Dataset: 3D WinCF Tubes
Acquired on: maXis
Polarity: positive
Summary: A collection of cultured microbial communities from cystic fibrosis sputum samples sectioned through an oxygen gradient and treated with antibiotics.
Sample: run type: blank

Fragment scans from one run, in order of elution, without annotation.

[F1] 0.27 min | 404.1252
(80.9448 6) / (85.1105 6) / (136.0710 6) / (138.9944 6) / (146.0684 6)
(147.0021 7) / (173.0700 9) / (184.0939 6) / (184.1127 6) / (191.0753 11)
(193.0946 6) / (210.0533 6) / (210.0849 11) / (227.1137 5) / (242.9477 6)
(245.0905 8) / (253.1313 6) / (255.0726 29) / (256.0754 13) / (272.0951 16)
(277.0946 14) / (286.1142 9) / (287.1355 6) / (304.0720 6) / (310.1313 6)
(326.1452 100) / (327.1514 13) / (328.1431 6)

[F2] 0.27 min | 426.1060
(85.9949 4) / (128.0469 4) / (129.9863 3) / (169.0936 3) / (182.0253 9)
(202.0045 9) / (203.0810 5) / (204.0061 100) / (204.0441 7) / (205.0083 15)
(206.0023 11) / (223.1036 4) / (226.9533 5) / (235.0457 4) / (245.0922 8)
(258.0636 4) / (277.1014 3) / (299.0909 4) / (303.0369 3) / (316.0954 5)
(326.1448 4) / (327.1562 10) / (349.1349 4) / (353.0973 4) / (426.1044 5)

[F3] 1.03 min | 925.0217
(125.0306 5) / (162.0517 7) / (406.1462 7) / (523.0075 5) / (524.0991 6)
(562.5797 5) / (563.6221 5) / (585.3571 5) / (610.7903 5) / (634.8547 6)
(677.0449 4) / (710.7806 7) / (719.7813 6) / (730.8525 4) / (731.9814 5)
(746.7700 7) / (783.0583 6) / (801.1005 4) / (844.4139 6) / (895.3452 5)
(921.3158 5) / (922.0099 100) / (922.1804 8) / (922.2875 6) / (922.8430 5)
(922.8973 8) / (923.0118 27) / (923.1418 13)

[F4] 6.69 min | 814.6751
(86.0965 9) / (118.0880 7) / (121.1026 9) / (137.0795 7) / (184.0737 100)
(184.1034 7) / (185.0745 10) / (207.9801 12) / (208.0002 12) / (224.0908 9)
(247.2364 9) / (265.2732 8) / (346.2028 7) / (418.0542 7) / (445.3181 8)
(481.1429 8) / (549.8654 7) / (600.1760 7) / (605.1781 9) / (612.1863 7)
(644.8256 7) / (675.7006 8) / (699.2111 7) / (711.2523 7) / (715.5582 10)
(743.0263 9) / (778.3260 8) / (795.0859 7)

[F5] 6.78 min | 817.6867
(87.0990 10) / (109.1021 8) / (120.0792 9) / (184.0742 100) / (185.0742 7)
(185.1662 10) / (186.0789 7) / (365.2389 8) / (413.2794 11) / (422.0216 7)
(428.6548 11) / (454.0515 8) / (538.8126 6) / (575.9532 9) / (588.1054 14)
(590.4699 7) / (592.8489 9) / (607.5560 7) / (628.6132 7) / (637.0543 12)
(643.3564 7) / (670.0841 7) / (673.6119 7) / (675.6202 10) / (723.4806 7)
(758.2088 7) / (759.0301 9) / (813.5418 8)

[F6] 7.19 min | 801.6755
(130.0613 13) / (146.9853 9) / (169.1265 11) / (182.0498 13) / (184.0746 100)
(185.0776 12) / (194.9961 10) / (199.1821 12) / (265.2502 9) / (354.3087 9)
(422.6918 9) / (423.1333 11) / (427.1541 11) / (452.0250 8) / (473.0663 8)
(510.2834 8) / (571.0170 11) / (577.5240 9) / (618.6456 9) / (641.0294 8)
(648.4644 8) / (658.5718 10) / (661.5339 9) / (685.2565 14) / (701.5881 8)
(728.3654 10) / (741.6227 8) / (797.9180 8)

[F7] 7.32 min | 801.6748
(77.9802 12) / (114.9485 9) / (135.1149 9) / (162.9458 12) / (182.0603 8)
(184.0737 100) / (184.1099 11) / (185.0809 24) / (194.9959 8) / (230.0119 10)
(301.1537 12) / (355.1207 7) / (360.1355 8) / (367.9447 7) / (397.9503 9)
(422.8139 10) / (451.7793 8) / (454.0469 11) / (465.2038 10) / (534.7685 10)
(536.3970 8) / (538.3647 7) / (544.8320 8) / (618.7140 10) / (659.5997 14)
(662.6197 18) / (766.4958 9) / (794.5627 8)

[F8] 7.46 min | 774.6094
(125.0014 14) / (135.1196 12) / (161.1366 11) / (176.0586 14) / (184.0736 100)
(185.0758 12) / (186.0692 11) / (195.0025 23) / (210.0603 12) / (233.1641 10)
(265.2532 10) / (275.0052 10) / (293.1488 13) / (297.9983 13) / (338.3468 12)
(463.2253 10) / (472.1454 15) / (482.3897 13) / (504.7702 11) / (531.2899 10)
(532.9636 11) / (612.0866 11) / (626.6060 12) / (633.5807 18) / (724.5178 10)
(770.6127 10) / (772.5121 10) / (772.6373 19)

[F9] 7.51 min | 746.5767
(136.1244 7) / (137.1305 6) / (156.0525 5) / (184.0732 100) / (185.0765 7)
(267.2677 5) / (269.2440 6) / (288.1436 5) / (308.2773 7) / (311.3108 5)
(316.9053 7) / (320.1587 8) / (340.2914 5) / (367.1562 7) / (405.2928 7)
(460.9737 5) / (464.2230 5) / (492.9518 5) / (499.1279 5) / (547.4899 5)
(577.5485 5) / (578.5158 7) / (587.6910 5) / (603.5344 25) / (604.5340 12)
(605.5464 8) / (606.5538 9) / (744.6065 7)

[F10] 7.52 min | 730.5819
(81.0718 10) / (99.9387 10) / (124.8549 9) / (124.9978 16) / (147.0720 9)
(183.9348 9) / (184.0730 100) / (184.1155 8) / (185.0832 10) / (255.1246 8)
(307.2904 7) / (310.1684 9) / (312.2549 8) / (337.2718 13) / (339.2872 20)
(359.8643 12) / (414.8611 8) / (467.3033 9) / (473.7928 8) / (485.0482 9)
(587.5224 7) / (590.5522 7) / (591.5332 10) / (600.6818 9) / (632.5719 8)
(633.4221 8) / (644.9711 11) / (702.3675 8)

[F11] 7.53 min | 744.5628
(76.9654 14) / (85.0977 10) / (113.0934 11) / (146.9829 13) / (162.0235 11)
(177.1665 12) / (184.0735 100) / (191.0330 14) / (236.9127 12) / (247.2672 13)
(249.2626 9) / (251.2278 10) / (264.2797 10) / (462.2077 12) / (463.8459 10)
(519.2672 11) / (568.8763 9) / (574.3560 10) / (596.2028 11) / (603.5361 51)
(604.5374 18) / (604.8151 13) / (605.5493 46) / (606.5497 31) / (607.5396 10)
(633.0166 12) / (641.4266 12) / (684.3926 9)

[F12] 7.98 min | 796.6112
(95.0826 10) / (123.9392 15) / (155.1821 13) / (163.1465 10) / (164.9925 11)
(184.0728 100) / (192.0014 11) / (195.0738 10) / (203.1461 16) / (212.1255 12)
(268.0970 11) / (293.2477 11) / (330.9434 11) / (409.9522 14) / (504.3463 11)
(508.5424 10) / (514.5355 10) / (595.9701 12) / (603.5303 11) / (605.5489 12)
(615.5443 11) / (637.3705 11) / (654.5427 11) / (655.5717 14) / (733.0885 11)
(734.4993 10) / (788.5458 12) / (793.6113 10)

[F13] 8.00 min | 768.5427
(83.0829 11) / (88.9527 9) / (120.9607 17) / (164.0056 20) / (184.0726 100)
(184.1125 11) / (185.0792 22) / (195.0019 31) / (198.9771 9) / (244.0641 12)
(246.1461 9) / (252.2336 10) / (335.0746 11) / (341.3076 13) / (361.0073 9)
(395.3175 10) / (409.0988 9) / (480.3700 8) / (508.3938 8) / (510.0086 10)
(563.5421 10) / (573.4792 8) / (578.5293 9) / (626.5139 10) / (627.5248 10)
(673.6075 9) / (707.5229 8) / (766.3359 10)

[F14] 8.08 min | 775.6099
(85.1051 7) / (104.8993 7) / (123.1144 6) / (125.0015 8) / (164.0033 7)
(183.7947 6) / (184.0103 7) / (184.0720 100) / (185.0771 7) / (186.0796 13)
(187.0999 7) / (337.2839 6) / (339.2834 6) / (354.2938 6) / (386.2683 7)
(418.1716 6) / (431.0537 6) / (477.0480 6) / (577.5049 6) / (601.5323 6)
(603.5256 11) / (605.5540 9) / (632.5911 5) / (659.6027 5) / (710.6154 6)
(721.9792 7) / (773.4525 6) / (773.6146 6)

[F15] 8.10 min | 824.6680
(108.9550 12) / (146.9855 22) / (156.0428 11) / (177.8795 10) / (184.0726 100)
(184.1159 10) / (185.0748 14) / (188.0150 13) / (204.0855 13) / (233.2225 10)
(308.2884 10) / (327.0788 10) / (343.0590 10) / (347.8954 11) / (605.5546 15)
(606.5681 10) / (630.6448 14) / (634.6047 11) / (641.6283 26) / (687.6328 11)
(724.5038 11) / (734.5837 11) / (755.6346 11) / (762.1841 11) / (767.6379 11)
(794.5764 11) / (822.6517 12) / (824.6733 10)

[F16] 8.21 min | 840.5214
(63.9983 13) / (135.9687 13) / (137.0975 13) / (140.0671 14) / (184.0719 100)
(185.0724 26) / (195.2261 14) / (204.0874 14) / (275.9747 11) / (290.2523 11)
(291.9718 13) / (323.2990 12) / (363.2880 11) / (366.0857 12) / (579.5356 11)
(621.7626 11) / (655.5382 13) / (655.5789 14) / (723.4890 37) / (725.5067 11)
(779.5823 11) / (781.6205 17) / (782.5670 22) / (783.5638 31) / (790.5363 19)
(798.5280 13) / (837.6713 28) / (838.6639 17)

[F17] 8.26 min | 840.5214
(88.9040 15) / (146.9816 14) / (173.0184 14) / (184.0709 100) / (184.0983 16)
(185.0763 27) / (204.0905 13) / (207.9996 15) / (210.0488 13) / (217.2397 16)
(243.1241 13) / (372.3235 13) / (381.9861 13) / (396.8566 13) / (442.1638 13)
(573.4890 18) / (577.5172 25) / (579.5219 13) / (633.5965 13) / (656.5903 17)
(685.5783 14) / (723.4888 18) / (768.0266 13) / (782.5600 40) / (783.5587 40)
(792.5971 27) / (838.1674 13) / (838.6508 14)

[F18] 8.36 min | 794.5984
(96.0834 13) / (146.9804 11) / (164.0093 11) / (168.0706 11) / (176.0727 12)
(184.0750 100) / (185.0751 20) / (186.1031 12) / (192.0067 12) / (192.0260 12)
(195.0181 11) / (197.0415 15) / (204.0820 12) / (227.0369 11) / (248.0523 10)
(339.2943 12) / (340.1627 11) / (441.2238 11) / (443.2387 11) / (454.9156 11)
(577.5137 12) / (591.5809 11) / (605.5478 37) / (606.5587 14) / (627.5316 12)
(653.5303 10) / (722.4056 11) / (782.5596 19)

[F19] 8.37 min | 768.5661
(59.8966 7) / (86.0945 9) / (95.0884 12) / (107.8702 8) / (109.1063 13)
(138.0491 10) / (146.9812 13) / (184.0737 100) / (184.1127 12) / (184.9526 9)
(195.0026 11) / (239.2315 9) / (335.0241 8) / (341.3036 10) / (342.3148 9)
(395.2943 9) / (426.3984 9) / (441.2368 8) / (443.2224 9) / (578.5233 11)
(601.5030 10) / (625.5342 12) / (627.5322 8) / (628.5257 8) / (629.5392 15)
(630.5386 9) / (726.5079 8) / (766.5573 9)

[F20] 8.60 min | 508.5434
(116.1043 12) / (130.1199 8) / (134.0194 14) / (140.1166 8) / (141.1042 11)
(184.0719 11) / (202.1129 6) / (211.0436 7) / (230.0629 13) / (254.2865 7)
(256.2632 12) / (264.1144 10) / (282.3015 10) / (283.1773 12) / (284.2921 8)
(315.9781 8) / (332.2603 11) / (335.0744 5) / (335.9555 11) / (340.3530 8)
(360.1388 9) / (426.7793 8) / (435.2518 7) / (452.5058 9) / (471.0784 11)
(493.2067 9) / (494.2491 8) / (508.5414 100)

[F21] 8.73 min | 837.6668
(86.0945 11) / (125.0014 9) / (184.0748 100) / (185.0768 16) / (186.0760 16)
(215.1413 9) / (262.0545 9) / (298.0223 9) / (311.3035 9) / (364.1454 9)
(369.2844 9) / (446.0935 10) / (577.5212 15) / (578.2595 9) / (599.5013 13)
(600.4962 11) / (651.5488 9) / (652.5812 13) / (655.7634 8) / (671.6026 9)
(723.4862 11) / (776.5892 11) / (776.6249 9) / (778.6071 11) / (782.5686 29)
(783.5672 12) / (815.6973 9) / (835.6421 15)

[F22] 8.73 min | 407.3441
(93.0697 11) / (121.0985 14) / (134.8978 14) / (156.0101 10) / (177.1744 11)
(183.0353 14) / (184.0102 10) / (184.0733 100) / (185.0722 16) / (189.0079 16)
(189.1610 9) / (208.2119 10) / (223.1362 10) / (250.1230 11) / (262.2476 12)
(264.2682 31) / (266.2643 11) / (292.3019 13) / (298.1355 9) / (311.1808 9)
(325.1609 14) / (346.1947 11) / (363.2773 10) / (366.3527 9) / (368.3911 9)
(369.3878 10) / (370.9977 14) / (405.3445 20)

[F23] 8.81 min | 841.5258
(86.0945 10) / (146.9819 27) / (157.0248 10) / (165.0205 10) / (175.1350 10)
(175.9251 15) / (178.1203 8) / (184.0733 100) / (184.1031 9) / (185.0813 20)
(204.0890 8) / (262.0513 17) / (577.5134 23) / (591.5391 9) / (599.4994 10)
(600.5077 9) / (659.5833 18) / (661.6061 16) / (661.7890 9) / (703.6407 14)
(723.4809 20) / (726.4990 9) / (751.5181 10) / (782.5651 42) / (783.5746 29)
(784.5728 12) / (838.5476 11) / (838.6575 13)

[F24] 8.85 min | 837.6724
(83.0851 10) / (116.0786 15) / (132.1002 11) / (140.0649 10) / (146.9790 15)
(184.0719 100) / (185.0727 34) / (186.0770 12) / (191.1976 11) / (194.1279 11)
(262.0478 11) / (479.3683 11) / (577.5106 25) / (579.5380 12) / (579.6028 11)
(581.2503 12) / (600.5297 12) / (653.5587 10) / (655.5540 12) / (776.5784 11)
(778.6172 15) / (779.6067 15) / (780.6032 12) / (782.5632 33) / (783.5776 19)
(833.6869 10) / (834.6544 17) / (835.6766 16)

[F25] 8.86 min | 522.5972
(146.1017 11) / (184.0719 14) / (198.1253 7) / (203.1286 9) / (264.2759 12)
(304.9593 10) / (318.1230 5) / (342.8034 11) / (366.3748 8) / (373.3210 7)
(382.2848 7) / (482.0222 7) / (487.2911 8) / (491.1162 6) / (495.2836 7)
(506.5349 5) / (507.5868 7) / (509.7343 6) / (517.5688 8) / (517.7452 5)
(518.2791 6) / (519.5742 6) / (522.5980 100)

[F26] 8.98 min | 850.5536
(124.1228 10) / (138.0607 9) / (168.0397 10) / (169.9105 10) / (184.0290 9)
(184.0720 100) / (185.0784 19) / (186.0782 9) / (272.2627 8) / (283.2579 9)
(340.0234 9) / (485.9106 10) / (487.6913 10) / (504.3435 13) / (591.5665 8)
(604.5508 9) / (607.5605 11) / (645.5865 8) / (663.6042 8) / (689.6442 8)
(723.4849 12) / (760.5760 8) / (782.5639 28) / (783.5662 9) / (784.5681 10)
(789.5700 8) / (795.5997 11) / (796.5981 8)

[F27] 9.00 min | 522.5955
(176.0652 10) / (184.0752 8) / (199.1038 5) / (205.1345 7) / (254.2810 9)
(270.3152 7) / (271.3260 7) / (286.3179 5) / (299.1288 8) / (334.2282 5)
(371.7109 4) / (411.3424 4) / (426.8383 4) / (447.3043 6) / (479.0172 6)
(490.1097 6) / (503.3563 8) / (506.4338 7) / (518.5163 6) / (518.7789 7)
(519.5715 8) / (520.3441 6) / (522.5967 100)

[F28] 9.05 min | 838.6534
(87.0972 11) / (113.0555 10) / (119.0100 10) / (146.9794 12) / (184.0736 100)
(185.0738 22) / (264.2657 10) / (329.1993 11) / (553.3480 11) / (577.4982 11)
(599.5038 13) / (652.6071 12) / (653.6025 10) / (656.5744 10) / (657.5911 12)
(723.5006 34) / (756.5630 15) / (776.5836 12) / (777.5328 11) / (777.6034 14)
(778.6002 10) / (778.6505 11) / (780.5707 10) / (782.5673 44) / (783.5771 17)
(784.5604 16) / (836.6388 12) / (838.6522 10)

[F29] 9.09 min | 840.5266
(86.0969 16) / (125.0004 8) / (129.8731 9) / (146.9843 9) / (184.0734 100)
(185.0756 8) / (204.0895 8) / (239.2437 8) / (240.2409 8) / (264.0405 11)
(283.2179 8) / (342.8555 8) / (391.2613 8) / (577.4949 15) / (599.4959 8)
(600.4865 12) / (656.6114 9) / (659.6002 11) / (675.5338 8) / (723.4918 9)
(724.4941 8) / (773.5347 8) / (781.5721 8) / (782.5638 24) / (783.5683 29)
(835.6604 8) / (837.6902 11) / (838.6358 10)

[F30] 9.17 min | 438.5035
(104.0176 8) / (107.0871 9) / (108.9465 10) / (110.0635 12) / (116.9801 12)
(119.0858 11) / (152.0310 9) / (157.0224 9) / (167.0955 11) / (175.9964 12)
(184.9229 8) / (186.1793 12) / (196.0997 8) / (212.0879 11) / (214.2603 14)
(215.2551 9) / (225.1452 10) / (230.1388 10) / (241.0490 12) / (242.2789 16)
(255.1183 11) / (257.2723 12) / (261.0999 8) / (279.0750 10) / (360.1887 10)
(377.1572 11) / (399.8048 9) / (438.5051 100)

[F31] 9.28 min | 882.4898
(79.0564 17) / (109.0977 15) / (184.0719 16) / (256.9275 13) / (270.0071 13)
(276.2093 16) / (283.0197 22) / (283.9982 16) / (284.9932 13) / (285.9949 16)
(304.9872 15) / (305.9820 100) / (306.9812 16) / (325.0923 14) / (443.0499 13)
(522.5978 22) / (603.5302 23) / (604.5383 24) / (605.5203 16) / (605.5537 16)
(625.5144 13) / (700.5495 15) / (742.5870 14) / (757.5560 13) / (782.5554 21)
(791.5612 15) / (880.4494 15) / (882.4944 32)

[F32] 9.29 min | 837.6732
(86.1017 8) / (104.1045 18) / (105.1109 8) / (125.0012 8) / (146.9813 17)
(173.0784 7) / (184.0720 100) / (185.0754 34) / (186.0771 14) / (208.0022 13)
(355.1952 8) / (373.4017 7) / (411.9702 8) / (564.2572 10) / (600.4855 8)
(650.5094 8) / (652.5992 15) / (653.5998 9) / (709.5383 8) / (723.4844 14)
(774.5953 7) / (782.5669 20) / (783.5911 7) / (833.6136 8) / (833.6475 10)
(834.5884 10) / (835.6548 17) / (837.6721 11)

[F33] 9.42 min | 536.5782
(102.0903 9) / (201.1027 12) / (228.2367 11) / (263.9985 10) / (268.0903 8)
(271.3222 14) / (281.2908 12) / (282.2857 19) / (283.2814 14) / (284.2946 16)
(298.3415 12) / (299.3002 14) / (321.9642 15) / (341.3553 9) / (347.2570 8)
(351.2840 9) / (392.3512 12) / (407.8897 12) / (424.1844 9) / (463.2722 11)
(475.4034 9) / (492.5277 9) / (509.1788 9) / (521.5888 15) / (533.5465 10)
(534.4606 10) / (534.5112 10) / (536.5795 100)

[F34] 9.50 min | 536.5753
(89.0578 7) / (134.0587 8) / (153.0080 7) / (161.0836 8) / (169.1961 6)
(184.0775 9) / (196.0355 7) / (244.0611 7) / (256.2719 6) / (269.2600 6)
(281.3042 5) / (282.2807 26) / (283.2759 5) / (284.2950 19) / (285.3360 5)
(299.3139 6) / (310.3082 5) / (351.1387 5) / (388.4118 5) / (392.3748 8)
(427.4536 5) / (437.3617 5) / (438.2019 5) / (441.2156 6) / (515.3922 8)
(517.5335 6) / (520.5798 5) / (536.5730 100)

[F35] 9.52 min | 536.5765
(93.0697 11) / (101.9478 11) / (102.0884 8) / (116.1067 11) / (126.1353 12)
(149.0287 9) / (167.0698 9) / (177.0211 8) / (225.1243 10) / (249.1683 13)
(254.2870 12) / (265.2825 11) / (270.3083 18) / (281.1677 9) / (282.2813 30)
(284.2980 11) / (285.2960 7) / (300.0334 7) / (311.3107 11) / (330.2530 7)
(353.8298 8) / (371.1626 7) / (384.4030 9) / (395.7964 8) / (471.9081 8)
(492.5678 10) / (534.4656 8) / (536.5754 100)

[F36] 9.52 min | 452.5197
(177.1111 9) / (184.0885 12) / (186.9205 8) / (209.0878 9) / (210.2276 7)
(214.2501 7) / (254.2490 8) / (323.8219 9) / (337.1962 9) / (353.9869 10)
(397.2333 8) / (410.1937 7) / (412.3505 7) / (436.4763 8) / (450.1883 7)
(450.4878 8) / (452.5161 100)

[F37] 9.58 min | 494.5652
(85.0981 11) / (158.9613 4) / (168.0784 5) / (169.1652 3) / (177.1110 4)
(184.0749 4) / (213.1574 5) / (213.1922 4) / (227.2168 5) / (228.2338 5)
(238.0430 3) / (239.2130 5) / (242.2802 3) / (252.8720 4) / (254.2965 4)
(265.0331 4) / (266.1249 4) / (270.3160 6) / (279.0716 4) / (292.1661 4)
(293.1285 5) / (310.1403 4) / (323.2890 3) / (324.3622 5) / (367.8076 4)
(465.7831 4) / (492.5480 4) / (494.5662 100)

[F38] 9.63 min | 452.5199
(97.9025 14) / (107.0832 12) / (111.0796 6) / (191.0939 10) / (194.9743 7)
(202.1081 8) / (215.0835 10) / (227.0945 14) / (256.2726 9) / (256.3013 10)
(270.3187 6) / (306.2151 13) / (311.1886 14) / (315.2061 7) / (321.1310 10)
(327.2298 13) / (328.2086 12) / (329.2538 9) / (381.3426 8) / (383.3366 8)
(393.2900 8) / (409.3214 7) / (410.1865 7) / (415.2892 7) / (419.7429 13)
(446.9852 15) / (450.2803 7) / (452.5193 100)

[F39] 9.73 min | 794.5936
(85.0646 12) / (86.0981 12) / (106.8999 13) / (123.0048 13) / (124.9989 12)
(125.1326 12) / (135.1149 12) / (140.0650 12) / (146.9810 28) / (184.0737 100)
(185.0739 29) / (186.0813 20) / (332.2934 12) / (340.9589 13) / (508.5401 15)
(510.5479 12) / (592.5797 18) / (599.5081 25) / (605.5528 24) / (607.5536 17)
(607.5998 12) / (632.6464 12) / (655.5543 18) / (733.4997 17) / (733.5443 13)
(737.5284 18) / (792.5269 13) / (794.6053 17)

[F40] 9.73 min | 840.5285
(146.9815 11) / (179.0793 9) / (184.0738 100) / (185.0765 21) / (190.0917 10)
(295.2184 9) / (361.1397 9) / (486.3008 9) / (524.1388 9) / (578.5319 11)
(632.6164 14) / (649.4157 11) / (653.5622 10) / (655.6514 10) / (656.6207 11)
(657.5870 10) / (659.5836 14) / (721.4605 9) / (724.5085 10) / (779.6140 10)
(780.5831 16) / (782.5596 22) / (782.5753 23) / (783.5709 12) / (787.5910 11)
(799.0295 11) / (837.6910 19) / (838.6427 10)

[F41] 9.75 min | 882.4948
(84.9238 10) / (184.0720 13) / (201.1259 7) / (207.9946 13) / (210.8945 8)
(216.1256 8) / (222.0603 10) / (266.9987 10) / (269.0089 8) / (283.0189 12)
(283.0432 8) / (303.9817 9) / (305.9811 100) / (306.9790 10) / (309.0079 8)
(322.0188 8) / (455.2219 7) / (495.1710 7) / (548.2589 8) / (577.5210 9)
(604.5326 11) / (618.3701 8) / (723.5038 12) / (768.5917 10) / (781.3354 8)
(811.5870 8) / (878.6862 8) / (882.4944 17)

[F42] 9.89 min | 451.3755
(102.9014 64) / (127.0703 66) / (161.1367 33) / (177.1216 61) / (202.1161 69)
(209.1338 42) / (218.7868 48) / (226.2441 58) / (229.2681 63) / (242.2820 46)
(250.1326 35) / (281.7714 58) / (282.3022 62) / (314.1476 49) / (329.1630 26)
(342.4252 28) / (366.4100 37) / (389.2000 55) / (392.3830 38) / (409.1718 48)
(431.3384 29) / (436.2196 36) / (451.3805 100)

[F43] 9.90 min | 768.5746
(86.0956 8) / (102.0703 8) / (120.9652 7) / (121.1161 6) / (125.1371 8)
(126.1197 8) / (133.0844 7) / (149.0506 7) / (161.1089 6) / (164.0094 15)
(184.0731 100) / (189.1147 6) / (194.9961 7) / (246.0903 7) / (260.1584 11)
(341.3051 9) / (508.5412 7) / (579.5441 6) / (625.5045 9) / (625.5619 8)
(627.5298 10) / (629.5426 9) / (630.5478 9) / (631.6172 6) / (709.5148 7)
(710.5259 9) / (711.5224 7) / (766.5601 7)

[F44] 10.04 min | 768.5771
(79.0564 9) / (83.0815 10) / (95.0825 10) / (97.8805 12) / (105.0682 10)
(120.9661 10) / (146.9785 21) / (164.0093 26) / (164.9922 10) / (179.1031 10)
(184.0719 100) / (186.1193 10) / (194.9997 14) / (328.7514 9) / (331.2032 9)
(382.3629 9) / (413.0565 10) / (489.3561 9) / (508.5517 10) / (577.5270 9)
(625.5176 9) / (627.5306 18) / (629.5471 18) / (675.6055 28) / (709.5157 10)
(723.4793 10) / (766.5545 16) / (768.5775 10)

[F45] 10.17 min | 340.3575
(69.9913 4) / (88.0180 6) / (88.0739 11) / (89.0767 7) / (90.9798 8)
(93.0698 7) / (116.1046 7) / (127.0569 6) / (133.0435 6) / (176.0731 5)
(186.0601 8) / (190.1030 4) / (200.2048 6) / (202.1870 6) / (207.1179 5)
(215.0978 5) / (216.1136 6) / (227.1272 5) / (230.1118 4) / (238.1906 7)
(239.0934 5) / (259.1379 4) / (270.3184 6) / (271.3161 4) / (288.1303 5)
(296.1436 9) / (322.2252 6) / (340.3568 100)

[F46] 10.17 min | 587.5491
(90.9741 8) / (158.0155 9) / (160.1315 5) / (166.0540 7) / (177.0927 8)
(196.8745 6) / (216.9473 6) / (246.1685 7) / (249.1183 7) / (255.2328 8)
(273.0608 6) / (299.1562 8) / (300.3229 8) / (313.2465 6) / (342.7787 7)
(381.2374 6) / (389.2591 6) / (401.2174 7) / (441.2946 9) / (443.3693 7)
(465.1746 6) / (504.6146 6) / (516.3682 6) / (550.4012 6) / (585.0200 6)
(585.4720 6) / (585.5952 6) / (587.5480 100)

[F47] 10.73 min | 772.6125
(90.9740 15) / (104.1026 12) / (125.0014 14) / (146.9842 24) / (164.0093 12)
(184.0398 12) / (184.0727 100) / (185.0717 35) / (195.0023 16) / (216.9290 13)
(226.9561 13) / (258.9071 14) / (268.9828 12) / (289.1903 13) / (316.0068 12)
(349.9142 14) / (383.1681 13) / (587.5362 13) / (601.0076 13) / (603.0903 14)
(629.5700 12) / (633.5766 14) / (700.9713 13) / (709.4930 17) / (726.4933 12)
(768.6217 16) / (769.5427 15) / (770.5909 30)

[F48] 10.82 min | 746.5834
(101.0683 12) / (145.0846 11) / (178.0164 10) / (180.0832 10) / (181.0796 13)
(184.0723 100) / (185.0737 15) / (189.1059 10) / (195.0038 10) / (221.1299 13)
(267.2636 11) / (291.9479 9) / (309.3068 12) / (313.2664 9) / (337.2791 10)
(340.2903 9) / (381.8649 11) / (433.8011 10) / (461.2625 10) / (603.5284 21)
(604.5566 11) / (605.5499 40) / (606.5677 13) / (649.6068 10) / (650.4024 16)
(688.5312 12) / (688.6617 9) / (742.6653 10)

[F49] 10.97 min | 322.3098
(78.8832 6) / (97.0505 18) / (99.0540 4) / (110.0575 12) / (111.0602 7)
(124.0783 7) / (132.0817 6) / (160.1334 5) / (184.8763 5) / (195.1593 9)
(200.1196 6) / (217.9812 6) / (222.1834 9) / (226.1268 11) / (227.8909 4)
(235.1163 6) / (237.1324 7) / (250.2202 8) / (251.2208 4) / (253.1622 8)
(264.0495 6) / (282.1577 10) / (286.3167 5) / (296.0995 11) / (315.9390 7)
(320.1702 6) / (322.3130 100)

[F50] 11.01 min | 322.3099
(97.0506 17) / (110.0587 21) / (111.0675 8) / (120.0984 8) / (133.0613 4)
(143.0850 6) / (152.1040 4) / (155.1369 8) / (167.1283 7) / (179.7791 7)
(184.0878 4) / (198.1055 6) / (208.0621 4) / (212.0842 5) / (212.1074 6)
(238.1588 5) / (239.1415 4) / (245.0552 4) / (250.1694 7) / (261.1085 5)
(267.1251 6) / (278.7852 6) / (281.1800 4) / (282.3178 6) / (291.1128 7)
(308.1435 4) / (320.1617 13) / (322.3077 100)

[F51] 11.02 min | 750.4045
(85.1011 15) / (95.0803 14) / (99.1034 14) / (124.0206 15) / (127.0698 14)
(149.0136 14) / (176.0643 26) / (184.0722 67) / (197.9433 14) / (272.1472 17)
(362.2955 15) / (377.2291 16) / (409.0536 14) / (437.8304 14) / (482.3228 14)
(493.5857 14) / (589.5456 16) / (604.4905 14) / (605.5420 37) / (633.5648 18)
(695.5486 15) / (709.3737 100) / (709.6219 15) / (710.3770 49) / (711.3801 81)
(712.3810 21) / (747.4813 14) / (748.5040 18)
